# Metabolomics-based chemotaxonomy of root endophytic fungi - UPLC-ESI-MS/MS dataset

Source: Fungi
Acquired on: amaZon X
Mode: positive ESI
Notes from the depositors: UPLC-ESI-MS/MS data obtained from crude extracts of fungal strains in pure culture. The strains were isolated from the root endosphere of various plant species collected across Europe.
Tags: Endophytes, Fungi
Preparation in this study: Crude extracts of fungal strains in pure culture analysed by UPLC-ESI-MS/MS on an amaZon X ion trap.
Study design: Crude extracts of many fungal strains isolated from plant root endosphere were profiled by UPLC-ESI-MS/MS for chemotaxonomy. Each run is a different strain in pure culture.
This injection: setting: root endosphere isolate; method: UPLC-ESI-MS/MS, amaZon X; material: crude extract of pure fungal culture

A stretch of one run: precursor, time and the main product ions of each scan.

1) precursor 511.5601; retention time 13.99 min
509.2707 (601), 495.0064 (282), 494.2722 (658), 492.3876 (579), 491.3677 (423), 488.8063 (320), 477.2686 (359), 471.1080 (294), 467.2826 (374), 466.3495 (308), 465.3765 (595), 463.1997 (715), 461.2375 (355), 460.2280 (487), 413.3028 (347), 369.7015 (353), 327.1266 (955), 311.2662 (366), 283.1551 (999), 256.1596 (599), 255.0516 (661), 197.0575 (306)

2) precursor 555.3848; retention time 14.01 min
546.2269 (286), 539.3731 (406), 538.5242 (772), 538.2787 (244), 537.3100 (717), 536.3726 (539), 521.5558 (253), 511.3921 (244), 510.3734 (515), 508.3889 (257), 464.4565 (255), 371.2433 (528), 311.2011 (887), 298.2874 (994), 297.2963 (999), 296.3698 (388), 296.1532 (288), 283.1596 (966), 277.1773 (241), 276.2419 (306), 270.2120 (392), 269.2306 (250)

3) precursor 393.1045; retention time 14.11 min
375.2410 (26), 321.1837 (32), 282.1570 (29), 281.1325 (260), 280.0900 (101), 279.0613 (667), 278.1696 (29), 268.1747 (21), 267.0883 (45), 263.1368 (34), 261.0149 (49), 260.2090 (135), 167.0382 (281), 149.9892 (118), 149.0237 (999), 113.0987 (135)

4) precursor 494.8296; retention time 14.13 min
478.1672 (94), 477.2043 (94), 475.3610 (72), 475.1405 (69), 463.2238 (96), 452.1903 (62), 449.1108 (59), 447.4060 (63), 426.2717 (62), 425.4249 (52), 425.1791 (81), 394.3997 (51), 361.1200 (55), 355.1234 (63), 287.1601 (90), 283.1288 (222), 271.3117 (230), 271.0409 (59), 270.2932 (999), 268.1445 (50), 255.1751 (103), 242.1639 (98)

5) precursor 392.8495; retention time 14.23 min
375.2037 (50), 373.2364 (22), 347.1451 (22), 307.0723 (22), 281.1686 (71), 280.0305 (103), 279.0080 (504), 269.9906 (26), 268.1420 (71), 267.1395 (51), 261.0195 (49), 260.0318 (115), 227.1418 (38), 199.1089 (39), 167.9265 (39), 166.9799 (279), 151.1102 (28), 149.9872 (117), 149.0343 (999), 113.1522 (79), 112.8454 (41)

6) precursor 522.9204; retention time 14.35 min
506.4283 (37), 505.1243 (29), 490.3971 (34), 482.2362 (28), 331.3345 (27), 326.0620 (32), 299.3557 (224), 298.3547 (942), 296.3126 (59), 285.2405 (51), 271.2645 (130), 270.2798 (999), 268.3343 (72), 255.1032 (48), 249.0527 (20), 239.1782 (28)

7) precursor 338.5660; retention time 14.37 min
322.3077 (238), 321.3139 (999), 304.2969 (278), 303.2799 (921), 268.2709 (60), 265.2921 (67), 247.2257 (78), 233.1445 (47), 226.2299 (80), 221.2124 (78), 212.1823 (50), 209.1986 (56), 205.1412 (102), 191.1805 (53), 177.1645 (80), 165.1592 (90), 163.1212 (71), 149.1858 (130), 137.1047 (50), 135.1341 (156), 121.0417 (70), 109.1168 (90)

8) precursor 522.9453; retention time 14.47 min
506.3052 (62), 505.1768 (58), 503.3624 (40), 501.1468 (42), 479.1596 (69), 465.3794 (236), 461.2729 (42), 452.1790 (43), 440.1769 (54), 407.2438 (97), 364.9591 (57), 351.2010 (57), 299.3560 (247), 298.3044 (999), 297.1031 (74), 283.1586 (82), 281.2413 (45), 271.3236 (166), 270.3001 (857), 255.1213 (123), 242.9595 (67), 197.0317 (45)

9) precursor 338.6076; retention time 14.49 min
322.3079 (105), 321.2493 (999), 316.0425 (54), 304.1042 (70), 303.2984 (937), 302.7454 (53), 282.1994 (53), 241.0444 (73), 240.1817 (86), 239.0687 (67), 235.0163 (52), 225.0272 (61), 223.0924 (62), 205.1409 (93), 198.1868 (55), 192.1623 (51), 191.1144 (69), 177.1580 (58), 149.1556 (96), 135.0714 (97), 123.1591 (92), 109.1494 (103)

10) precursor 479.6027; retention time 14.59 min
463.3978 (85), 461.1202 (60), 460.4724 (82), 459.0300 (56), 458.7678 (106), 458.3242 (168), 457.8951 (57), 457.2714 (66), 449.8105 (62), 435.7106 (64), 433.2107 (98), 429.8346 (50), 421.2879 (77), 417.2263 (63), 406.3347 (64), 353.2234 (66), 330.2945 (126), 329.1870 (87), 265.2064 (81), 239.0527 (184), 198.1731 (62), 197.1104 (999)

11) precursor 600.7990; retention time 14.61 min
584.5143 (67), 583.4824 (385), 582.9150 (21), 582.5138 (999), 564.5150 (128), 547.5546 (27), 546.5219 (34), 282.2987 (50)

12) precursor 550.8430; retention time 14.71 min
535.3947 (729), 533.3198 (115), 532.4907 (244), 531.8351 (78), 531.3020 (203), 531.0132 (108), 507.0937 (78), 491.3866 (350), 483.0998 (94), 465.1568 (185), 464.4902 (90), 463.3409 (101), 462.3193 (85), 461.3321 (210), 450.1087 (103), 437.2720 (99), 433.2781 (74), 343.1992 (282), 299.3274 (999), 297.1861 (172), 257.0893 (80), 193.0514 (127)

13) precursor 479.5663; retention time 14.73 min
477.3882 (180), 469.3089 (350), 463.1858 (262), 462.3163 (210), 461.2828 (435), 459.2766 (271), 458.7881 (436), 458.2915 (971), 457.7173 (395), 457.4181 (282), 457.2129 (307), 435.3388 (304), 429.6931 (157), 421.1974 (165), 419.2068 (145), 388.1781 (220), 337.0717 (203), 315.1785 (170), 310.9926 (152), 265.2530 (331), 239.1701 (584), 197.0585 (999)

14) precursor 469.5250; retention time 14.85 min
451.3006 (507), 450.5010 (649), 442.3222 (680), 426.7706 (577), 425.2751 (540), 421.2592 (909), 420.2107 (924), 419.2327 (451), 384.7155 (410), 384.1791 (484), 379.1068 (490), 377.2231 (434), 351.1306 (427), 340.1626 (428), 339.0572 (999), 337.1218 (899), 328.2187 (769), 327.2084 (800), 326.3157 (470), 300.1994 (439), 270.2396 (495), 235.0358 (442)

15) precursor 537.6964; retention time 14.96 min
519.3699 (31), 497.1922 (207), 492.4455 (20), 491.3553 (34), 479.3726 (46), 475.2868 (53), 425.1517 (23), 266.2232 (25), 256.0778 (88), 255.1321 (999), 213.0914 (61), 197.0530 (113)

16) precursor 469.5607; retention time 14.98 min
451.1724 (796), 450.3620 (296), 441.2932 (389), 439.2934 (316), 434.2872 (643), 423.2283 (311), 421.2340 (534), 420.2579 (305), 412.1987 (351), 397.2026 (455), 385.2233 (397), 357.0849 (311), 341.1575 (258), 340.1573 (295), 339.1968 (999), 337.1878 (903), 335.0996 (515), 329.1964 (472), 328.1435 (454), 327.1846 (577), 315.2120 (328), 283.1698 (753)

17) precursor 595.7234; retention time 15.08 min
314.1676 (142), 313.1677 (999), 272.1431 (39), 271.1391 (187), 256.1011 (21), 255.1151 (307), 213.0430 (41)

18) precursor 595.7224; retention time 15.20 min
314.1833 (113), 313.1877 (999), 271.1211 (211), 256.1405 (29), 255.1170 (238), 213.0529 (31)

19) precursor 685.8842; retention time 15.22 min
683.4316 (272), 682.3983 (210), 681.3834 (551), 668.8364 (210), 667.2904 (153), 666.7056 (165), 665.2306 (153), 647.6050 (208), 641.5233 (236), 640.3053 (999), 640.0753 (263), 525.2718 (190), 524.3033 (188), 515.2253 (281), 428.9901 (174), 423.2406 (191), 416.2719 (173), 375.7485 (184), 345.9909 (162), 295.1064 (233), 265.3030 (238), 255.0530 (158)

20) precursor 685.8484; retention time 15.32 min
676.6398 (999), 670.2731 (323), 668.4288 (754), 667.3966 (679), 663.3343 (675), 649.3867 (42), 642.4282 (858), 641.3666 (669), 640.1783 (477), 604.3651 (278), 584.8034 (553), 578.2392 (160), 575.3870 (23), 558.5214 (384), 515.4039 (661), 489.4906 (278), 389.2176 (469)

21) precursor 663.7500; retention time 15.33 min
609.2438 (33), 608.2664 (237), 607.3053 (999), 553.2312 (59), 552.2842 (420), 551.8245 (34), 551.2775 (869), 497.2422 (29), 496.2517 (168), 495.2515 (248)

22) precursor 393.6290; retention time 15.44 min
375.2830 (37), 336.2263 (34), 335.2086 (121), 323.1885 (29), 309.2037 (70), 297.2661 (25), 291.1530 (50), 283.1630 (33), 270.1549 (44), 269.1437 (343), 268.1390 (999), 267.1225 (212), 265.1460 (25), 253.1407 (28), 251.1089 (47), 239.0688 (43), 235.1117 (26), 227.2060 (30), 215.1099 (23), 213.0937 (29), 211.1113 (60), 199.0979 (82)

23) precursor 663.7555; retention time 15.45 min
609.3151 (28), 608.2590 (248), 607.9154 (26), 607.6349 (58), 607.2914 (999), 553.2696 (43), 552.2498 (375), 551.2960 (785), 549.3096 (21), 497.2605 (38), 496.2386 (159), 495.2942 (250)

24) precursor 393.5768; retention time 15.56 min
377.3012 (26), 375.3110 (69), 336.2296 (30), 335.2495 (98), 323.2088 (25), 309.1431 (59), 297.1716 (38), 291.2781 (34), 283.1890 (54), 270.1874 (33), 269.1366 (340), 268.1567 (999), 267.2062 (186), 265.1674 (25), 251.1681 (96), 227.1619 (40), 225.1307 (42), 213.1062 (45), 211.1455 (83), 199.0944 (88), 173.0741 (31), 171.1090 (32)

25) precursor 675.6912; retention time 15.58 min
657.3755 (319), 656.4743 (147), 645.3303 (133), 631.4004 (137), 630.4225 (353), 616.4437 (140), 563.2452 (999), 550.2066 (140), 549.2413 (617), 541.2686 (428), 463.1872 (152), 449.1221 (218), 419.1678 (216), 354.2091 (153), 351.0807 (150), 350.1437 (557), 339.2289 (225), 337.1066 (387), 336.1812 (967), 323.3027 (830), 232.0705 (134), 218.0950 (255)

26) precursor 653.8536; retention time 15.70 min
643.2786 (32), 636.6417 (33), 635.2649 (47), 598.2410 (41), 540.2044 (37), 527.2901 (42), 526.2676 (75), 512.3136 (62), 499.2743 (34), 485.2652 (70), 428.6780 (36), 417.2718 (58), 398.3022 (31), 372.1928 (126), 371.1929 (999), 330.0784 (42), 329.1133 (157), 314.1776 (61), 313.1682 (358), 271.0785 (122), 261.2081 (33), 255.1103 (35)

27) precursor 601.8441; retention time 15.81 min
600.3049 (46), 585.1206 (34), 565.2551 (28), 561.5554 (40), 561.3722 (26), 560.4927 (45), 557.3022 (46), 555.2802 (20), 554.7545 (28), 546.3254 (28), 545.3708 (89), 532.2524 (27), 523.2408 (28), 471.2656 (66), 460.2744 (49), 459.4799 (26), 459.2768 (117), 433.2884 (30), 350.1882 (199), 349.1832 (999), 247.1235 (31), 209.1912 (34)

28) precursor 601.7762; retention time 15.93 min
582.5833 (52), 564.6157 (42), 563.3566 (56), 561.2291 (62), 556.2158 (44), 545.3807 (167), 527.3976 (100), 523.4031 (69), 503.3333 (46), 471.2091 (43), 460.3318 (62), 459.2785 (179), 453.4975 (55), 429.2296 (64), 415.2627 (58), 350.1627 (112), 349.1859 (999), 314.1469 (43), 283.2097 (58), 265.2109 (62), 220.9280 (53), 175.0737 (42)

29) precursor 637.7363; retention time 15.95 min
621.3438 (29), 620.6770 (22), 620.4463 (21), 601.1781 (22), 579.3480 (84), 578.3745 (418), 577.4240 (999), 553.2201 (51), 536.3666 (26), 535.3966 (33), 520.3359 (60), 519.4131 (264), 513.2325 (23), 356.2055 (70), 355.1737 (579), 339.2710 (33), 313.1108 (29), 297.1740 (125), 295.1057 (75), 253.0980 (28), 237.0896 (34), 235.0208 (30)

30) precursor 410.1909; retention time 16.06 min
392.3209 (30), 391.2198 (35), 379.2045 (24), 365.2055 (24), 363.2404 (65), 337.2269 (21), 323.2180 (31), 290.0564 (24), 289.0584 (176), 287.1359 (64), 284.1560 (193), 283.1337 (999), 195.1176 (44), 191.0293 (61), 190.0707 (567), 163.1126 (30), 162.1140 (292), 144.0072 (21), 134.1390 (108)
